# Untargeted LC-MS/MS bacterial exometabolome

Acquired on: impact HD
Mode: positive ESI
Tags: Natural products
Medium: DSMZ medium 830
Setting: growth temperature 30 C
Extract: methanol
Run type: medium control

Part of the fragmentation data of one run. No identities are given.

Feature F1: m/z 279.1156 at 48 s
70.0123 5
91.0077 17
98.9308 18
110.0288 5
116.0299 16
116.9454 11
119.0087 21
120.0406 4
134.9593 10
136.0386 100
137.0421 7
152.9716 7
200.0436 5

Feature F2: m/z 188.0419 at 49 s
91.0076 21
115.0135 33
116.0178 6
117.0178 20
118.0245 100
119.0290 8
142.0290 28
143.0370 87
144.0440 30
146.0248 38
155.0262 5
170.0275 10

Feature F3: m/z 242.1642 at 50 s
70.0114 10
84.0322 52
84.9932 19
86.0488 28
98.9305 37
110.0294 10
112.0338 32
112.9931 17
113.0660 69
114.0015 9
114.0508 6
116.9450 32
120.0393 15
129.0629 14
134.9589 16
141.0656 100
142.0707 10
152.1095 55
152.9728 6
169.0660 9
170.0743 20
180.1057 10
185.9664 8
197.1378 49
198.1381 10
200.9908 14
225.1355 80
242.1648 15

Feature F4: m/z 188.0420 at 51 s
91.0081 21
115.0130 40
116.0183 6
117.0169 20
118.0247 100
119.0281 8
142.0293 26
143.0371 86
144.0444 28
146.0249 31
155.0266 5
170.0290 10

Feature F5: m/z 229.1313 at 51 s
70.0130 100
71.0178 5
72.0293 13
84.0333 10
86.0492 59
110.0295 10
113.0663 8
116.0296 35
132.0649 6
141.0669 11
229.1308 8

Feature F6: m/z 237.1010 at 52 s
84.0323 5
98.9315 13
103.0106 8
116.9461 11
120.0407 100
121.0440 11
131.0090 4
132.9203 4
134.9598 7
150.9362 7
166.0538 13

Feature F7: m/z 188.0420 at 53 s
91.0079 25
115.0132 42
116.0182 9
117.0175 19
118.0246 100
119.0279 7
142.0287 28
143.0370 89
144.0441 27
146.0250 30
155.0270 5
170.0292 8

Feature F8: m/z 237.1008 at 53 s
84.0319 5
98.9307 20
103.0104 9
110.0295 5
116.9451 8
120.0405 100
121.0446 8
131.0115 5
134.9601 6
150.9336 5
166.0544 13

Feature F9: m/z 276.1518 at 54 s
70.0134 12
84.0324 42
91.0077 68
98.9302 58
110.0284 22
112.0336 26
112.9929 16
116.0304 20
116.9456 33
120.0408 100
121.0444 11
129.0621 13
130.0253 19
132.9214 27
134.9591 29
136.0397 49
147.0562 11
150.9344 50
152.9726 16
168.0569 12
175.0567 79
176.0569 13
186.1001 43
204.0594 11
214.0938 10
231.1255 33
259.1243 80
260.1272 12

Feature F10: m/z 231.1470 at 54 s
69.0171 4
70.0135 67
71.0174 4
72.0296 100
84.0321 6
86.0488 95
116.0294 18
132.0654 13

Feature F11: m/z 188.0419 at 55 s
91.0079 22
115.0129 32
116.0195 8
117.0177 17
118.0248 100
119.0282 8
142.0285 28
143.0370 79
144.0448 33
146.0249 37
155.0264 5
170.0288 10

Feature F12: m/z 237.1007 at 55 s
70.0120 5
84.0330 7
95.0137 4
98.9307 35
103.0108 8
110.0290 8
116.9449 18
120.0403 100
121.0442 7
131.0113 6
132.9198 15
134.9593 9
150.9346 15
152.9724 7
166.0539 11
194.9737 8

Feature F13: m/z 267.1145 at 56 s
70.0134 13
72.0298 4
74.0087 16
83.0115 4
83.9957 5
84.0329 16
86.0482 10
91.0077 15
100.9468 4
104.9930 5
110.0294 28
110.0531 6
112.0441 5
115.0125 5
120.0406 100
121.0438 5
129.0632 15
130.0261 9
131.0108 6
136.0243 28
137.0259 5
146.0248 6
162.9884 11
166.0541 24
170.0275 4
180.9988 14
186.0625 5
188.0487 5

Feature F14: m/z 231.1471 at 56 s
69.0178 5
70.0133 35
72.0295 49
86.0490 100
87.0524 7
116.0293 20

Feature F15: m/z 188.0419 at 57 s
91.0078 22
115.0132 46
116.0182 10
117.0188 14
118.0247 100
119.0279 7
120.9673 4
130.0265 17
142.0295 28
143.0371 91
144.0436 35
146.0247 31
155.0256 6
170.0295 9

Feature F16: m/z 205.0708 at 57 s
91.0080 9
115.0131 19
117.0180 13
118.0247 100
119.0286 6
130.0269 21
132.0430 29
142.0290 21
143.0369 51
144.0449 43
146.0248 94
147.0279 7
155.0260 4
159.0586 16
170.0287 20
188.0420 14

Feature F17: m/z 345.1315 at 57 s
91.0077 12
119.0087 12
136.0386 100
137.0428 9
165.0221 5

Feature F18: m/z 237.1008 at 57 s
70.0140 12
84.0338 7
86.0490 12
90.9018 7
93.0232 5
98.9306 76
103.0106 14
107.0074 8
110.0287 21
112.0448 7
116.9453 52
120.0407 100
121.0434 15
129.0666 9
130.0282 9
132.9205 39
134.9593 21
136.0401 5
142.0462 5
142.9190 8
150.9335 29
151.9330 7
152.9728 18
158.9635 7
166.0552 13
176.9582 6
194.9712 13
212.9856 5

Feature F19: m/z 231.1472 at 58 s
70.0138 21
72.0296 24
86.0490 100
87.0529 6
116.0295 20

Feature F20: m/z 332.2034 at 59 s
84.0321 18
86.0492 46
104.9905 22
110.0297 13
115.0452 5
116.9433 5
120.0403 5
129.0636 16
130.0266 4
136.0372 6
141.0651 5
144.0447 5
149.0252 100
150.0267 8
159.0605 10
185.0705 4
185.1352 12
199.1536 9
258.1358 4

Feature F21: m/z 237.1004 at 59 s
84.0340 14
86.0493 6
91.0082 5
98.9304 100
103.0106 6
110.0283 19
112.0449 5
115.0157 5
116.9451 44
119.0121 4
120.0402 59
129.0637 10
130.0262 8
130.0643 6
132.9212 26
134.9602 26
142.9180 6
144.0462 6
150.9344 36
152.9761 9
166.0541 5
170.0272 9
176.9579 10
177.0043 5
194.9732 19

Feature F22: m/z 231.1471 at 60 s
70.0134 20
72.0293 18
84.0315 5
86.0488 100
87.0523 6
116.0298 34
118.0450 4
150.9342 5

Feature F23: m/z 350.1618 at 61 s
72.0294 8
74.0094 4
98.9304 4
101.0275 10
128.0686 23
129.0646 10
150.0240 8
173.0974 100
174.1005 6
327.0494 8

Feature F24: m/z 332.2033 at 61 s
72.0295 8
84.0331 11
86.0489 67
98.9304 10
104.9906 31
105.9932 4
110.0297 10
112.0422 5
116.9443 8
129.0624 10
134.9607 5
136.0388 8
149.0249 100
150.0291 5
156.0443 6
170.0279 6
171.0339 4
175.0889 6
185.1380 5
199.1521 12
219.1061 5
227.1526 4

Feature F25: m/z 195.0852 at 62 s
70.0134 35
90.9013 8
98.0156 100
120.0394 4
132.9205 19
150.9346 40
168.9479 4
195.0850 44

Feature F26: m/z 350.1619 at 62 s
72.0297 7
74.0096 5
101.0269 12
128.0682 19
129.0646 8
132.9946 4
136.0388 4
150.0228 6
173.0978 100
174.1010 6
327.0483 7

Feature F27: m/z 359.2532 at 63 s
70.0119 5
84.0328 85
86.0491 10
104.9906 14
110.0295 8
120.0425 4
127.0505 5
129.0641 100
130.0628 5
138.0930 8
155.1209 5
159.0583 8
163.0418 10
167.0500 4
175.0865 5
183.1201 38
184.1238 7
197.1370 5
200.1492 9
202.0214 5
210.1350 8
211.1194 7
228.1474 14
231.1474 5
246.1580 5
292.9702 8
317.0894 10
359.2522 13

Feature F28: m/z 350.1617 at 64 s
72.0298 10
74.0095 7
101.0269 12
110.0544 4
128.0687 22
129.0656 8
136.0391 6
150.0241 8
173.0977 100
174.1011 9
327.0489 4

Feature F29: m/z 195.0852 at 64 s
70.0137 29
72.8857 6
90.9012 5
98.0152 100
99.0186 5
132.9207 24
150.9343 30
168.9484 6
195.0858 48

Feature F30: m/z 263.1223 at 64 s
69.0179 8
84.0342 9
86.0493 100
87.0523 6
98.9302 24
99.9347 7
102.9237 6
104.0097 14
110.0289 22
111.0516 5
116.0311 5
116.9449 10
118.9790 5
120.0413 10
129.0660 14
132.9944 18
134.9600 8
150.0249 26
150.9238 4
152.9703 6
156.0454 8
162.9875 8
166.0257 4
170.1043 4
181.0013 7
185.0762 4
200.9568 4
200.9923 8
